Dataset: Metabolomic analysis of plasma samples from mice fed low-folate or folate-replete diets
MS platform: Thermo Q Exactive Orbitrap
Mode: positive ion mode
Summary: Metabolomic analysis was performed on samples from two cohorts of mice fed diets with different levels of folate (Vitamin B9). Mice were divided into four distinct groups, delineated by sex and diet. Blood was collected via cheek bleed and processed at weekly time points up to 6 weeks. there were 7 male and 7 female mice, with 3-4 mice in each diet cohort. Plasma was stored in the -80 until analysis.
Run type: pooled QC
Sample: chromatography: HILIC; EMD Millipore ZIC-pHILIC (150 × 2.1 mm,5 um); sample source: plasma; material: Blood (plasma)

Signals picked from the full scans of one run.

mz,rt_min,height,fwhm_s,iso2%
97.101,1.84,6.9e5,8,-
104.107,1.84,5.2e5,23,-
142.123,1.84,4.3e5,18,-
293.211,1.84,4.2e5,6,-
258.110,1.84,3.5e5,9,-
147.117,1.84,2.3e5,21,-
310.237,1.86,8.2e5,15,-
163.075,1.86,7.7e5,10,-
328.248,1.86,6.4e5,11,-
276.232,1.86,5.6e5,15,-
211.169,1.86,5.2e5,18,-
814.686,1.86,4.9e5,32,-
480.344,1.86,4.9e5,22,-
785.646,1.86,4.3e5,14,-
221.154,1.86,3.8e5,25,-
193.122,1.86,3.8e5,12,-
86.096,1.86,2.0e5,14,-
314.269,1.88,1.0e6,14,-
480.308,1.88,9.3e5,15,-
214.180,1.88,7.1e5,8,-
502.330,1.88,7.0e5,26,-
270.242,1.88,5.9e5,15,-
520.658,1.88,5.9e5,7,-
118.065,1.88,5.3e5,35,-
192.138,1.88,4.9e5,10,-
316.211,1.88,4.7e5,11,-
268.154,1.88,3.3e5,7,-
87.044,1.88,3.3e5,9,-
400.341,1.90,1.0e6,20,-
608.385,1.90,7.3e5,13,-
124.083,1.90,5.9e5,22,-
496.636,1.90,5.6e5,21,-
309.227,1.90,5.5e5,10,-
101.096,1.90,5.0e5,9,-
326.232,1.90,4.3e5,18,-
242.211,1.90,4.0e5,7,-
342.227,1.90,3.9e5,12,-
86.095,1.90,3.5e5,15,-
184.069,1.92,8.0e5,12,-
297.261,1.92,7.2e5,16,-
469.312,1.92,6.1e5,14,-
104.105,1.92,5.5e5,23,-
71.072,1.92,3.7e5,18,-
151.112,1.92,3.3e5,28,-
792.587,1.92,2.8e5,7,-
71.073,1.92,2.7e5,7,-
332.279,1.94,8.4e5,15,-
424.342,1.94,7.7e5,20,-
330.263,1.94,7.5e5,18,-
398.326,1.94,6.1e5,16,-
652.412,1.94,5.2e5,12,-
540.366,1.94,5.1e5,15,-
252.078,1.94,5.0e5,8,-
115.054,1.94,4.8e5,12,-
113.060,1.94,4.0e5,6,-
371.326,1.94,3.9e5,14,-
115.075,1.94,3.2e5,9,-
312.325,1.94,2.7e5,8,-
163.133,1.96,1.0e6,7,-
272.222,1.96,6.8e5,7,-
496.051,1.96,6.7e5,12,-
109.101,1.96,6.3e5,29,-
811.665,1.96,6.0e5,14,-
520.029,1.96,5.5e5,13,-
130.083,1.96,5.2e5,23,-
152.026,1.96,4.7e5,9,-
650.396,1.96,4.4e5,16,-
153.127,1.96,3.7e5,12,-
197.154,1.96,3.6e5,12,-
224.201,1.96,3.5e5,14,-
905.592,1.96,3.4e5,14,-
186.149,1.97,9.4e5,6,-
372.310,1.97,7.0e5,21,-
308.222,1.97,6.4e5,23,-
87.063,1.97,5.4e5,12,-
226.144,1.97,5.0e5,5,-
292.227,1.97,4.8e5,23,-
233.102,1.97,4.3e5,6,-
500.304,1.97,3.8e5,6,-
133.101,1.97,2.9e5,23,-
243.101,1.97,2.6e5,7,-
149.132,1.97,2.5e5,15,-
123.080,1.99,5.2e5,21,-
265.180,1.99,4.3e5,31,-
520.647,1.99,4.2e5,7,-
200.164,1.99,4.2e5,8,-
128.062,1.99,3.8e5,13,-
95.085,1.99,3.2e5,24,-
534.295,1.99,3.1e5,21,-
116.062,1.99,3.1e5,10,-
239.097,2.01,1.1e6,12,-
992.674,2.01,7.7e5,16,-
240.196,2.01,6.7e5,12,-
238.115,2.01,6.5e5,8,-
628.382,2.01,3.8e5,5,-
506.364,2.01,3.6e5,7,-
241.094,2.01,3.6e5,10,-
220.133,2.01,3.0e5,7,-
74.060,2.01,2.0e5,6,-
216.196,2.03,1.1e6,13,-
163.031,2.03,8.2e5,15,-
166.144,2.03,7.9e5,7,-
238.194,2.03,5.6e5,7,-
415.254,2.03,5.1e5,7,-
368.279,2.03,5.1e5,12,-
243.206,2.03,3.8e5,6,-
504.336,2.03,3.7e5,9,-
237.196,2.03,3.4e5,9,-
181.122,2.03,3.1e5,12,-
151.031,2.03,2.4e5,8,-
166.042,2.05,1.0e6,13,-
179.128,2.05,9.6e5,7,-
206.073,2.05,9.4e5,13,-
323.206,2.05,6.1e5,5,-
122.071,2.05,3.4e5,15,-
124.112,2.05,3.3e5,15,-
208.070,2.05,3.1e5,8,-
129.070,2.05,2.9e5,12,-
173.132,2.05,2.8e5,7,-
574.316,2.05,2.8e5,6,-
137.096,2.05,2.6e5,7,-
189.046,2.07,7.8e5,13,-
181.159,2.07,6.4e5,9,-
209.154,2.07,3.8e5,6,-
342.263,2.07,3.6e5,9,-
183.102,2.07,3.3e5,17,-
225.081,2.07,2.8e5,12,-
153.070,2.07,2.0e5,8,-
135.059,2.09,1.1e6,8,-
163.148,2.09,9.5e5,7,-
516.300,2.09,7.5e5,14,-
211.144,2.09,6.4e5,10,-
165.010,2.09,5.2e5,15,-
165.046,2.09,3.7e5,9,-
831.571,2.09,2.6e5,16,-
87.287,2.09,2.1e5,21,-
157.083,2.11,8.4e5,6,-
237.105,2.11,7.0e5,9,-
593.333,2.11,4.6e5,12,-
91.075,2.13,9.9e5,7,-
428.301,2.13,9.5e5,5,-
277.181,2.13,9.1e5,6,-
311.222,2.13,8.9e5,5,-
480.278,2.13,7.9e5,8,-
299.139,2.13,3.7e5,12,-
165.028,2.13,3.4e5,12,-
131.090,2.15,8.6e5,7,-
224.079,2.15,7.7e5,8,-
251.085,2.15,7.2e5,9,-
102.090,2.15,6.8e5,8,-
107.070,2.15,6.4e5,9,-
202.144,2.15,5.9e5,8,-
316.248,2.15,5.1e5,8,-
498.288,2.15,5.1e5,8,-
138.995,2.15,2.4e5,16,-
240.159,2.17,8.0e5,5,-
267.134,2.17,6.0e5,5,-
85.065,2.17,4.7e5,5,-
197.128,2.17,4.0e5,14,-
139.112,2.17,3.8e5,41,-
619.162,2.17,3.8e5,9,-
117.070,2.17,2.2e5,18,-
172.097,2.19,1.0e6,26,-
152.143,2.19,8.7e5,3,-
288.217,2.19,8.7e5,6,-
170.154,2.19,8.2e5,5,-
426.321,2.19,7.7e5,5,-
153.127,2.19,7.3e5,3,-
106.086,2.19,7.2e5,8,-
327.227,2.19,6.8e5,6,-
214.144,2.19,6.8e5,8,-
168.138,2.19,6.6e5,7,-
341.243,2.19,6.4e5,7,-
189.113,2.19,6.1e5,16,-
290.232,2.19,5.4e5,6,-
244.154,2.19,5.1e5,14,-
116.071,2.19,4.8e5,9,-
242.175,2.19,4.8e5,3,-
402.233,2.19,4.4e5,6,-
123.117,2.19,4.4e5,20,-
245.138,2.19,4.4e5,7,-
186.112,2.19,3.8e5,8,-
287.233,2.19,3.8e5,6,-
221.138,2.19,3.5e5,5,-
181.122,2.19,3.2e5,5,-
911.978,2.19,3.2e5,11,-
216.123,2.19,3.0e5,14,-
180.102,2.19,2.9e5,7,-
185.117,2.19,2.3e5,12,-
131.086,2.19,2.2e5,5,-
91.971,2.19,2.2e5,5,-
200.092,2.21,1.1e6,9,-
412.209,2.21,1.0e6,9,-
176.092,2.21,1.0e6,7,-
286.201,2.21,6.3e5,6,-
196.133,2.21,5.5e5,7,-
87.511,2.21,4.9e5,35,-
125.096,2.21,4.6e5,24,-
167.107,2.21,4.4e5,9,-
496.370,2.21,3.8e5,8,-
